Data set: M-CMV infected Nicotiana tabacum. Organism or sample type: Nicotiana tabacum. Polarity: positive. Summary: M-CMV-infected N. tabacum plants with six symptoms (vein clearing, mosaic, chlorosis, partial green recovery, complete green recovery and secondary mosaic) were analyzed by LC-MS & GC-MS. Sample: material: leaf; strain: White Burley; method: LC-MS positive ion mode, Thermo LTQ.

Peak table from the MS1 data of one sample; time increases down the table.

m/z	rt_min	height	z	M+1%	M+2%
244.2	4.85	4.6e5	1	19	3
266.3	4.85	1.2e5	1	31	-
186.3	4.86	6.0e5	1	14	-
288.4	4.86	5.5e5	1	22	10
279.1	4.88	5.9e5	1	18	4
228.2	4.88	3.7e5	1	15	-
282.3	4.88	2.0e5	1	20	-
95.5	4.88	1.2e5	-	-	-
301.3	4.88	6.5e4	1	27	-
244.3	4.89	8.9e4	-	-	-
288.5	4.91	1.1e6	1	17	2
372.0	4.91	9.4e4	-	-	-
377.4	4.91	7.8e4	1	27	24
345.4	4.92	1.0e5	-	-	-
287.2	4.92	8.8e4	-	-	-
244.3	4.94	1.1e5	-	-	-
393.4	4.94	8.8e5	1	25	5
388.0	4.94	3.9e5	1	18	-
303.3	4.94	3.4e5	-	-	-
197.1	4.94	1.6e5	-	-	-
195.2	4.94	1.3e5	-	-	-
304.3	4.94	1.3e5	-	-	-
356.1	4.95	2.2e5	-	-	-
291.3	4.95	1.4e5	1	19	-
348.2	4.96	1.2e6	1	18	3
404.1	4.96	4.1e5	1	22	5
353.4	4.96	4.0e5	1	28	-
409.3	4.96	7.0e4	1	29	16
213.2	4.96	6.5e4	-	-	-
225.3	4.96	4.1e5	1	18	16
763.0	4.96	1.1e5	1	43	-
371.3	4.96	7.9e4	-	-	-
387.4	4.96	7.0e4	-	-	-
739.5	4.97	7.7e4	1	30	-
277.3	4.97	7.1e4	-	-	-
302.5	4.98	4.0e5	-	-	-
96.0	4.98	2.9e5	-	-	-
346.4	4.98	1.2e5	-	-	-
887.8	4.98	7.4e4	1	68	-
507.5	5.00	1.6e5	1	27	-
502.2	5.00	1.4e5	1	37	-
996.1	5.00	1.3e5	1	62	-
183.1	5.00	1.1e5	-	-	-
996.8	5.00	8.5e4	1	52	-
316.5	5.02	8.8e5	1	23	24
95.9	5.02	2.4e5	-	-	-
995.2	5.02	6.5e4	-	-	-
992.4	5.03	1.1e5	-	-	-
356.2	5.03	7.1e5	1	24	4
361.4	5.03	5.2e5	1	26	5
287.3	5.03	6.8e4	-	-	-
311.2	5.05	1.9e5	-	-	-
355.6	5.05	1.5e5	-	-	-
317.3	5.05	1.4e5	-	-	-
330.5	5.05	1.8e5	1	33	-
284.5	5.05	1.5e5	1	23	-
95.5	5.05	8.4e4	-	-	-
990.9	5.05	8.1e4	-	-	-
328.3	5.07	2.0e5	1	31	-
333.3	5.07	9.9e4	-	-	-
302.3	5.07	6.5e4	-	-	-
275.3	5.08	1.4e5	-	-	-
840.6	5.08	8.6e4	1	41	17
631.5	5.08	8.4e4	1	40	10
567.5	5.10	7.8e4	1	49	21
343.4	5.11	8.3e4	-	-	-
332.1	5.12	3.0e5	1	27	-
337.3	5.12	2.3e5	-	-	-
294.2	5.13	8.1e4	-	-	-
432.1	5.13	3.4e6	1	27	4
437.4	5.13	5.9e5	1	24	5
851.1	5.13	2.3e5	1	49	-
847.0	5.13	8.4e4	-	-	-
415.4	5.13	7.4e4	1	28	-
248.2	5.14	1.0e5	-	-	-
652.2	5.14	9.1e4	1	41	-
303.3	5.15	2.0e5	-	-	-
343.4	5.15	1.6e5	-	-	-
305.3	5.15	1.2e5	1	26	-
657.5	5.15	9.6e4	1	40	-
338.2	5.15	8.7e4	1	29	-
639.6	5.16	9.6e4	-	-	-
645.5	5.17	6.6e5	1	32	8
640.3	5.17	5.5e5	1	31	12
328.2	5.18	1.1e5	1	37	-
333.3	5.18	7.5e4	-	-	-
287.3	5.19	8.6e4	-	-	-
370.1	5.21	2.2e5	1	21	-
591.5	5.21	2.0e5	1	46	13
687.5	5.21	2.0e5	1	39	8
244.1	5.21	9.8e4	-	-	-
682.3	5.21	6.7e4	1	39	15
407.5	5.22	1.4e5	1	25	-
699.7	5.22	8.6e4	1	67	-
195.1	5.22	8.3e4	-	-	-
299.4	5.22	8.0e4	-	-	-
654.3	5.23	1.7e6	1	30	8
659.5	5.23	1.5e6	1	29	9
96.0	5.23	3.0e5	-	-	-
653.6	5.23	2.2e5	-	-	-
